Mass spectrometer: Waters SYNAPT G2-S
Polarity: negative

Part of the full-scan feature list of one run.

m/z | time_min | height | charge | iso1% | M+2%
346.839 | 13.71 | 3.9e2 | - | - | -
193.918 | 13.71 | 3.6e2 | - | - | -
339.829 | 13.71 | 2.9e2 | - | - | -
279.867 | 13.71 | 2.6e2 | - | - | -
409.848 | 13.71 | 1.2e2 | - | - | -
143.935 | 13.76 | 1.1e3 | - | - | -
149.908 | 13.76 | 9.8e2 | - | - | -
492.804 | 13.76 | 9.3e2 | 1 | 29 | -
323.854 | 13.76 | 9.1e2 | - | - | -
350.858 | 13.76 | 8.2e2 | - | - | -
294.829 | 13.76 | 8.2e2 | - | - | -
117.936 | 13.76 | 8.2e2 | - | - | -
291.883 | 13.76 | 7.6e2 | - | - | -
206.972 | 13.76 | 7.1e2 | - | - | -
217.861 | 13.76 | 6.9e2 | - | - | -
459.830 | 13.76 | 5.8e2 | - | - | -
395.780 | 13.76 | 5.7e2 | - | - | -
233.930 | 13.76 | 5.4e2 | - | - | -
166.910 | 13.76 | 5.2e2 | - | - | -
391.841 | 13.76 | 4.7e2 | - | - | -
418.844 | 13.76 | 4.2e2 | - | - | -
550.800 | 13.76 | 4.0e2 | - | - | -
137.899 | 13.76 | 3.8e2 | - | - | -
335.890 | 13.76 | 3.8e2 | - | - | -
260.863 | 13.76 | 3.6e2 | - | - | -
311.832 | 13.76 | 3.4e2 | - | - | -
191.935 | 13.76 | 3.3e2 | - | - | -
329.838 | 13.76 | 3.3e2 | - | - | -
410.812 | 13.76 | 3.2e2 | - | - | -
456.790 | 13.76 | 3.2e2 | - | - | -
190.874 | 13.76 | 2.4e2 | - | - | -
702.746 | 13.76 | 2.1e2 | - | - | -
591.724 | 13.76 | 2.1e2 | - | - | -
215.867 | 13.76 | 2.0e2 | - | - | -
423.818 | 13.76 | 1.8e2 | - | - | -
387.832 | 13.76 | 1.5e2 | - | - | -
365.885 | 13.82 | 1.4e3 | - | - | -
488.827 | 13.82 | 1.4e3 | - | - | -
241.900 | 13.82 | 7.8e2 | - | - | -
278.853 | 13.82 | 6.7e2 | - | - | -
407.814 | 13.82 | 6.3e2 | - | - | -
135.902 | 13.82 | 6.1e2 | - | - | -
218.868 | 13.82 | 5.9e2 | - | - | -
258.915 | 13.82 | 5.9e2 | - | - | -
443.828 | 13.82 | 5.2e2 | - | - | -
556.811 | 13.82 | 4.7e2 | - | - | -
463.768 | 13.82 | 4.3e2 | - | - | -
196.913 | 13.82 | 4.0e2 | - | - | -
582.775 | 13.82 | 4.0e2 | - | - | -
247.894 | 13.82 | 4.0e2 | - | - | -
178.978 | 13.82 | 4.0e2 | - | - | -
152.923 | 13.82 | 3.6e2 | - | - | -
437.844 | 13.82 | 3.3e2 | - | - | -
312.841 | 13.82 | 3.2e2 | - | - | -
375.842 | 13.82 | 3.0e2 | - | - | -
222.846 | 13.82 | 2.9e2 | - | - | -
392.780 | 13.82 | 2.8e2 | - | - | -
245.876 | 13.82 | 2.7e2 | - | - | -
506.772 | 13.82 | 2.5e2 | - | - | -
392.847 | 13.82 | 2.3e2 | - | - | -
469.820 | 13.82 | 2.1e2 | - | - | -
287.892 | 13.82 | 1.9e2 | - | - | -
514.785 | 13.82 | 1.7e2 | - | - | -
230.869 | 13.82 | 1.6e2 | - | - | -
211.908 | 13.90 | 8.0e2 | - | - | -
163.941 | 13.90 | 7.0e2 | - | - | -
329.872 | 13.90 | 6.9e2 | - | - | -
359.871 | 13.90 | 5.5e2 | - | - | -
618.785 | 13.90 | 4.2e2 | - | - | -
388.803 | 13.90 | 3.4e2 | - | - | -
357.828 | 13.90 | 3.4e2 | - | - | -
527.819 | 13.90 | 3.1e2 | - | - | -
379.820 | 13.90 | 3.0e2 | - | - | -
197.909 | 13.90 | 2.9e2 | - | - | -
576.758 | 13.90 | 2.7e2 | - | - | -
478.772 | 13.90 | 2.4e2 | - | - | -
438.783 | 13.90 | 2.3e2 | - | - | -
281.854 | 13.90 | 2.3e2 | - | - | -
421.810 | 13.90 | 2.1e2 | - | - | -
227.895 | 13.90 | 2.1e2 | - | - | -
226.876 | 13.90 | 1.8e2 | - | - | -
165.902 | 13.90 | 1.4e2 | - | - | -
161.926 | 13.96 | 7.0e2 | - | - | -
495.739 | 13.96 | 3.8e2 | - | - | -
428.796 | 13.96 | 3.2e2 | - | - | -
574.762 | 13.96 | 3.0e2 | - | - | -
205.933 | 13.96 | 2.5e2 | - | - | -
320.885 | 13.96 | 1.9e2 | - | - | -
346.803 | 13.96 | 1.9e2 | - | - | -
159.894 | 13.96 | 1.7e2 | - | - | -
505.833 | 13.96 | 1.4e2 | - | - | -
502.794 | 13.96 | 1.3e2 | - | - | -
271.874 | 14.04 | 6.4e2 | - | - | -
354.834 | 14.04 | 4.1e2 | - | - | -
422.819 | 14.04 | 2.9e2 | - | - | -
354.857 | 14.04 | 2.3e2 | - | - | -
650.757 | 14.04 | 1.8e2 | - | - | -
342.826 | 14.04 | 1.7e2 | - | - | -
267.897 | 14.04 | 1.5e2 | - | - | -
167.918 | 14.09 | 1.0e3 | - | - | -
